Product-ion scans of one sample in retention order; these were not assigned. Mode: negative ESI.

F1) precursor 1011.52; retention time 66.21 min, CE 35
509.27  8, 526.17  7, 527.42  54, 528.57  30, 595.61  17, 623.41  11, 641.58  66, 642.44  25, 659.55  7, 667.41  11,
668.31  9, 685.56  67, 686.51  55, 803.50  100, 804.66  34, 822.31  8, 865.45  9, 866.58  8, 949.50  73, 950.55  82,
993.60  92, 994.50  56

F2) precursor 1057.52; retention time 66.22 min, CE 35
330.34  31, 522.16  17, 530.65  8, 541.54  50, 820.22  60, 861.70  27, 871.94  46, 907.75  12, 910.26  14, 941.96  8,
971.22  9, 983.89  13, 987.56  26, 996.10  48, 1008.82  100, 1013.23  12, 1041.61  60

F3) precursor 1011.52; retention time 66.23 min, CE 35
479.36  6, 509.30  9, 525.43  7, 527.42  78, 569.48  6, 595.57  25, 623.40  8, 641.58  51, 667.37  11, 683.56  11,
685.58  100, 703.49  7, 803.47  60, 821.57  8, 847.90  14, 865.48  21, 923.71  16, 949.53  88, 964.39  10, 965.53  13,
967.75  7, 993.52  80

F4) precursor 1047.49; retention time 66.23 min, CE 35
382.32  5, 523.36  11, 885.25  8, 903.24  13, 943.34  6, 963.35  8, 971.39  4, 987.29  22, 1008.92  9, 1009.56  13,
1011.47  100, 1028.81  25

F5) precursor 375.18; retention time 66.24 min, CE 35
183.19  11, 191.14  18, 245.16  4, 263.20  19, 275.23  3, 277.33  5, 293.33  52, 295.29  100, 357.32  29

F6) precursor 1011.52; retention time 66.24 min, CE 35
525.33  9, 527.47  50, 528.54  25, 595.47  58, 596.57  35, 624.63  10, 641.57  34, 642.54  24, 667.26  21, 668.31  18,
684.86  13, 685.51  59, 686.57  65, 803.47  59, 804.48  67, 821.61  13, 822.61  11, 866.35  9, 949.53  66, 950.56  56,
993.43  92, 994.48  100

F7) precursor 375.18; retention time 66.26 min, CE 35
183.12  11, 191.03  23, 245.16  5, 263.18  13, 277.38  7, 293.28  61, 295.27  100, 357.22  37

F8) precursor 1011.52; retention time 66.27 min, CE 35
526.75  11, 527.54  48, 528.42  37, 571.42  12, 595.45  38, 596.50  19, 624.54  14, 641.48  66, 642.54  62, 668.59  24,
684.30  11, 685.51  59, 686.46  69, 803.47  70, 804.52  51, 866.70  14, 925.25  28, 946.55  10, 949.38  37, 950.49  93,
993.55  78, 994.54  100

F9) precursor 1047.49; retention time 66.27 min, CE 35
743.31  4, 876.43  15, 986.61  8, 1011.49  100, 1012.49  6

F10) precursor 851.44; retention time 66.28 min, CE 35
807.50  100

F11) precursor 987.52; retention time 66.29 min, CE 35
307.26  43, 331.32  17, 388.34  24, 766.54  40, 784.60  41, 832.79  22, 838.50  6, 844.67  15, 861.94  33, 884.60  17,
890.16  39, 908.32  100, 925.46  20, 928.69  73, 929.70  68, 950.31  23, 958.11  50, 970.44  46

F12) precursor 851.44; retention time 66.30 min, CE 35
807.50  100

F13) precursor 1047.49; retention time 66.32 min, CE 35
865.45  16, 928.26  16, 942.28  6, 945.94  12, 959.52  11, 968.76  4, 989.47  76, 1002.67  14, 1010.42  12, 1011.78  79,
1012.62  100, 1013.32  24

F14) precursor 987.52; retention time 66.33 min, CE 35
452.41  55, 486.81  11, 492.04  19, 530.28  33, 613.52  17, 714.92  20, 847.60  21, 863.41  12, 866.13  9, 876.63  23,
904.07  31, 908.47  36, 924.85  13, 926.47  25, 928.69  27, 929.57  24, 939.14  100, 942.41  18, 944.37  88, 947.99  58,
952.49  33, 970.64  30

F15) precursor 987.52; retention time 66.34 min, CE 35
398.55  12, 494.02  34, 607.04  4, 643.35  8, 656.56  23, 832.80  15, 851.79  22, 909.51  100, 911.53  28, 926.75  32,
929.71  36, 930.37  8, 945.89  8, 951.46  48, 953.55  69, 970.91  7, 971.62  26

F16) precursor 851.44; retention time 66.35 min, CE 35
807.52  100

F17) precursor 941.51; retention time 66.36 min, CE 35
316.19  3, 409.44  4, 421.40  5, 437.30  14, 457.42  23, 467.39  5, 470.99  4, 509.50  15, 525.61  44, 553.26  3,
581.43  4, 597.22  18, 615.51  60, 633.56  8, 733.48  60, 751.50  8, 777.65  8, 795.57  13, 879.45  60, 881.54  4,
897.57  5, 923.41  100

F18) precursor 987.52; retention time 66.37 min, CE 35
548.15  20, 580.38  55, 731.68  18, 759.00  14, 824.55  50, 851.62  56, 907.85  10, 908.54  61, 910.77  23, 952.60  100,
970.31  35

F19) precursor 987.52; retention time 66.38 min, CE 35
461.51  26, 535.57  15, 612.29  25, 651.06  11, 747.82  51, 762.42  9, 765.61  9, 789.46  20, 883.13  14, 891.73  27,
895.93  35, 909.66  79, 924.70  66, 926.49  42, 929.31  9, 930.58  21, 941.88  23, 943.75  14, 952.54  40, 971.37  100

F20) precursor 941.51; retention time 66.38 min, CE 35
437.40  17, 439.21  4, 457.52  27, 509.53  20, 525.54  47, 553.46  4, 571.44  7, 581.50  5, 597.49  23, 615.54  54,
633.60  4, 733.57  47, 751.60  7, 795.61  24, 879.55  67, 897.75  4, 923.47  100

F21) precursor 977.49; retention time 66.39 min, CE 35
934.68  3, 941.53  100

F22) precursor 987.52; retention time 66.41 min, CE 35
359.65  38, 535.36  10, 578.23  69, 606.55  62, 633.48  11, 659.45  38, 731.49  14, 756.17  29, 784.07  24, 807.69  15,
827.69  39, 888.23  29, 909.73  42, 927.29  44, 929.82  18, 930.44  25, 932.39  45, 943.48  16, 953.59  26, 971.52  100

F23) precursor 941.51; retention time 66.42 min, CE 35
423.24  4, 424.69  4, 425.47  4, 437.47  15, 439.55  11, 457.39  20, 509.51  40, 525.41  40, 571.14  5, 581.61  5,
597.40  12, 615.53  31, 733.51  40, 751.63  13, 777.51  7, 779.50  4, 795.34  16, 879.57  48, 897.46  4, 923.49  100

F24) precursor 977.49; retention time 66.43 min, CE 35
934.49  4, 941.50  100

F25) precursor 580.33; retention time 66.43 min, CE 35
520.34  100

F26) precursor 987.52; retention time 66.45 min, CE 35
465.35  7, 541.22  12, 669.47  7, 745.05  25, 794.69  16, 807.64  24, 880.64  19, 907.35  32, 911.59  23, 913.31  69,
919.12  21, 927.63  100, 928.63  11, 946.77  56, 957.98  80, 968.64  10, 969.36  51, 970.01  19

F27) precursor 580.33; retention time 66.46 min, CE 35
520.35  100

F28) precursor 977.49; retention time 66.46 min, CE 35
941.55  100

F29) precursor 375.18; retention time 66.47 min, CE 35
175.00  4, 183.21  14, 184.16  5, 191.06  100, 192.08  22, 245.12  7, 247.30  3, 263.12  26, 264.14  7, 277.25  7,
293.31  64, 294.27  51, 295.33  64, 296.37  47, 357.23  70, 358.32  53

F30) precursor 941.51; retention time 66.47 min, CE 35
439.52  9, 457.51  12, 509.48  100, 510.43  38, 525.48  20, 526.43  16, 537.50  8, 581.31  33, 582.42  14, 599.35  6,
615.43  22, 616.60  13, 733.53  23, 734.48  16, 779.52  7, 795.53  7, 796.60  16, 879.52  35, 880.49  25, 883.68  13,
923.53  55, 924.52  48

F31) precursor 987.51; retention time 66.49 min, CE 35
374.28  19, 412.43  37, 425.25  22, 525.33  28, 528.43  6, 605.54  43, 679.58  14, 889.69  51, 890.78  30, 907.55  25,
913.70  55, 924.40  15, 928.56  21, 952.79  27, 959.11  12, 965.69  100

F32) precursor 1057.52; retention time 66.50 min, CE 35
335.28  47, 597.17  76, 670.38  19, 880.70  39, 905.66  17, 907.26  58, 913.60  82, 929.77  28, 941.20  11, 943.69  43,
975.26  24, 998.81  14, 999.43  64, 1002.50  26, 1034.64  100

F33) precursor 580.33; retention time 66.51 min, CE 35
520.35  100

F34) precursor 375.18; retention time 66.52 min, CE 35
175.11  4, 183.13  18, 184.20  3, 191.10  100, 192.12  11, 201.17  3, 245.16  9, 247.18  4, 263.13  44, 264.23  4,
277.37  8, 293.28  98, 294.40  24, 295.30  87, 296.30  23, 357.23  97, 358.23  25

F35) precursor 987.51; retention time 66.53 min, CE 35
468.86  15, 576.55  31, 673.50  82, 679.99  35, 698.62  43, 812.33  22, 825.28  15, 907.45  100, 914.19  10, 924.58  51,
926.06  32, 927.72  14, 929.25  41, 943.48  30, 969.32  14, 970.06  23

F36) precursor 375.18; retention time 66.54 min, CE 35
183.15  20, 184.18  11, 191.05  100, 192.10  23, 245.05  10, 263.13  49, 264.13  16, 277.26  8, 278.26  4, 293.32  66,
294.24  61, 295.31  75, 296.32  64, 311.34  5, 357.23  78, 358.28  57

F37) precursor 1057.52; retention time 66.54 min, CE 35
554.55  14, 591.49  7, 626.33  11, 640.56  15, 831.71  23, 907.44  25, 941.68  83, 943.56  21, 959.61  20, 964.22  10,
965.58  54, 977.94  38, 995.08  12, 995.72  22, 999.73  65, 1021.66  29, 1035.20  100, 1038.11  29, 1039.24  40, 1039.90  9

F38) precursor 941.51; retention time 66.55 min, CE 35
439.41  12, 440.45  5, 509.48  100, 510.57  41, 525.50  16, 526.44  7, 581.33  32, 582.41  13, 597.47  5, 599.55  8,
600.54  5, 615.40  7, 616.48  10, 717.61  6, 733.41  7, 734.49  6, 779.52  13, 795.37  6, 879.48  11, 880.52  16,
923.55  45, 924.58  28

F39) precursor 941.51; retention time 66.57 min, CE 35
438.93  5, 439.60  12, 440.47  6, 441.52  9, 509.46  100, 510.57  33, 525.54  8, 537.57  6, 581.39  31, 582.41  14,
599.56  9, 615.44  7, 616.50  11, 733.50  6, 734.55  6, 779.59  7, 796.44  5, 879.47  16, 880.57  16, 883.50  5,
923.47  43, 924.48  29

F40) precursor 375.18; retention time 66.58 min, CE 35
183.15  17, 184.16  15, 191.09  43, 192.07  34, 193.08  21, 245.22  5, 246.16  7, 247.11  5, 248.20  3, 263.13  20,
264.18  32, 265.13  14, 278.31  5, 293.29  28, 294.25  86, 295.35  53, 296.28  89, 297.39  14, 358.19  100, 359.30  40

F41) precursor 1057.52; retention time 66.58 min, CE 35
680.60  6, 874.38  45, 881.87  10, 883.47  11, 907.25  22, 924.25  20, 941.53  46, 965.25  28, 985.72  7, 996.21  12,
1026.01  20, 1038.52  10, 1039.43  100

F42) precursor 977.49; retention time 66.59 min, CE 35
934.57  9, 935.65  19, 941.72  66, 942.67  100

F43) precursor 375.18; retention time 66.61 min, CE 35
175.14  4, 183.17  32, 191.03  53, 245.18  12, 247.20  6, 263.18  39, 277.27  6, 293.24  81, 295.28  97, 311.25  3,
357.23  100

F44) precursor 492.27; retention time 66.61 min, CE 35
171.11  7, 277.26  21, 295.27  100, 454.32  14, 455.47  4, 456.24  34

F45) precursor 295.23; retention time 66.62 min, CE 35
171.07  15, 179.19  11, 195.09  41, 251.27  6, 277.25  100

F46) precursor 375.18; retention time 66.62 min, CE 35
183.17  20, 184.24  18, 185.22  4, 191.05  35, 192.04  36, 193.05  27, 244.97  6, 246.16  9, 247.05  10, 248.13  4,
263.09  20, 264.09  45, 265.16  29, 277.24  4, 278.27  7, 293.32  43, 294.27  76, 295.28  80, 296.24  95, 297.41  23,
358.21  100, 359.19  65

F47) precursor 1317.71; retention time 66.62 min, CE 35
463.04  8, 789.26  40, 970.62  13, 1008.79  10, 1026.18  13, 1067.50  24, 1086.63  16, 1087.58  13, 1115.73  7, 1237.64  33,
1256.50  17, 1273.96  100, 1275.61  70, 1298.92  52, 1299.75  68

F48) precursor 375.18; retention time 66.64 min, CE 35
183.07  30, 191.09  45, 245.20  12, 247.13  5, 263.19  47, 277.34  7, 293.28  84, 295.24  100, 357.22  82

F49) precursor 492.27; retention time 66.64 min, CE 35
171.04  8, 277.28  24, 295.24  100, 454.27  14, 455.36  4, 456.25  26

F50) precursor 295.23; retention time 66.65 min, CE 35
171.07  13, 179.17  9, 195.11  41, 251.20  6, 277.27  100

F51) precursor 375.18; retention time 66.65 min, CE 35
183.16  27, 184.13  20, 191.07  32, 192.03  23, 193.03  18, 245.08  7, 246.12  9, 247.19  7, 248.11  5, 263.12  26,
264.12  44, 265.14  29, 277.27  4, 278.26  7, 293.26  42, 294.28  78, 295.34  77, 296.31  100, 297.36  26, 358.19  93,
359.27  66

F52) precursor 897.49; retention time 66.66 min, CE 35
420.99  7, 437.28  38, 439.45  7, 455.43  9, 457.52  42, 499.77  8, 525.56  68, 571.57  15, 597.33  59, 615.54  85,
633.50  6, 703.50  37, 747.31  8, 765.48  64, 817.43  10, 826.46  7, 835.58  10, 837.46  29, 838.50  12, 853.67  8,
859.63  7, 879.51  100

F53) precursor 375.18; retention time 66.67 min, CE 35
183.17  25, 191.06  31, 245.14  15, 247.02  5, 263.15  47, 277.26  5, 293.30  85, 295.35  100, 357.23  89

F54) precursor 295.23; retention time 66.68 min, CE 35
171.16  10, 179.15  11, 195.14  41, 251.25  4, 277.24  100

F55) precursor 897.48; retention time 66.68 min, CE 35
381.11  7, 421.25  5, 437.48  30, 439.44  4, 457.44  57, 498.67  6, 525.45  100, 553.74  15, 571.34  21, 597.45  63,
615.52  74, 633.62  14, 703.17  17, 747.47  10, 765.46  75, 816.43  5, 817.31  4, 837.50  39, 838.55  10, 852.81  5,
879.04  17, 879.66  81

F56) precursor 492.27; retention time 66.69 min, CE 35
171.17  7, 277.35  21, 295.27  100, 454.20  8, 456.20  23

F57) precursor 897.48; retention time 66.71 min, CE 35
425.58  9, 437.46  13, 457.52  37, 525.55  76, 553.46  5, 571.44  6, 597.45  28, 615.54  64, 703.50  13, 721.49  11,
731.72  4, 747.53  9, 765.58  55, 792.66  3, 835.41  11, 837.62  10, 838.56  4, 874.46  4, 878.30  3, 879.55  100

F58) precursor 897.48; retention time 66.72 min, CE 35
409.59  10, 437.45  37, 438.44  14, 457.45  37, 458.44  24, 498.67  7, 525.55  100, 526.49  27, 597.59  45, 598.45  25,
615.43  96, 616.52  39, 703.45  27, 704.54  11, 747.29  21, 748.72  9, 765.57  44, 766.49  37, 835.50  9, 838.53  7,
879.49  58, 880.56  48

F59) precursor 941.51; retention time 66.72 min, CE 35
439.51  20, 509.46  60, 510.50  100, 511.56  36, 525.50  21, 526.65  17, 581.47  27, 582.51  47, 583.46  25, 598.31  25,
600.64  18, 615.50  18, 616.45  19, 718.56  14, 734.66  20, 735.68  29, 880.80  28, 881.60  34, 883.45  28, 884.63  16,
924.45  96, 925.56  100

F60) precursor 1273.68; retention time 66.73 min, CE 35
433.46  56, 721.23  54, 749.65  100, 915.78  23, 941.33  27, 963.16  34, 967.33  65, 1007.45  31, 1025.62  42, 1043.59  48,
1085.02  14, 1155.67  83, 1210.30  41, 1214.59  14

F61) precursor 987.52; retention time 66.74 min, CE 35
492.43  16, 558.63  9, 612.28  9, 749.05  19, 761.56  82, 782.48  21, 849.57  19, 868.41  36, 890.51  58, 902.02  8,
908.56  100, 912.59  9, 928.51  15, 929.74  26, 942.93  25, 944.34  26, 952.05  7, 966.31  11, 967.90  7, 969.63  17,
970.55  11, 972.27  30

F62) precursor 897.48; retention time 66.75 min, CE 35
425.51  7, 437.42  23, 438.66  18, 457.48  53, 458.45  12, 525.54  100, 526.59  40, 553.34  8, 571.50  11, 597.39  34,
598.59  16, 615.44  92, 616.52  35, 703.60  18, 704.47  7, 721.58  7, 765.45  59, 766.47  50, 835.40  17, 836.62  10,
879.41  83, 880.59  53

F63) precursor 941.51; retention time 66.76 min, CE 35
438.97  13, 439.67  13, 457.58  17, 509.37  45, 510.54  100, 511.53  56, 538.61  22, 582.45  24, 583.34  15, 599.51  17,
600.55  13, 617.36  29, 734.74  37, 752.97  15, 779.26  13, 781.07  16, 796.55  14, 880.52  26, 881.46  51, 884.64  27,
924.32  38, 925.49  58

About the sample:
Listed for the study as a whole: food metagenome, blank sample
Instrument: LTQ-FT (Thermo Fisher Scientific)
This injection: food: Pork hum; organism: food metagenome
Study: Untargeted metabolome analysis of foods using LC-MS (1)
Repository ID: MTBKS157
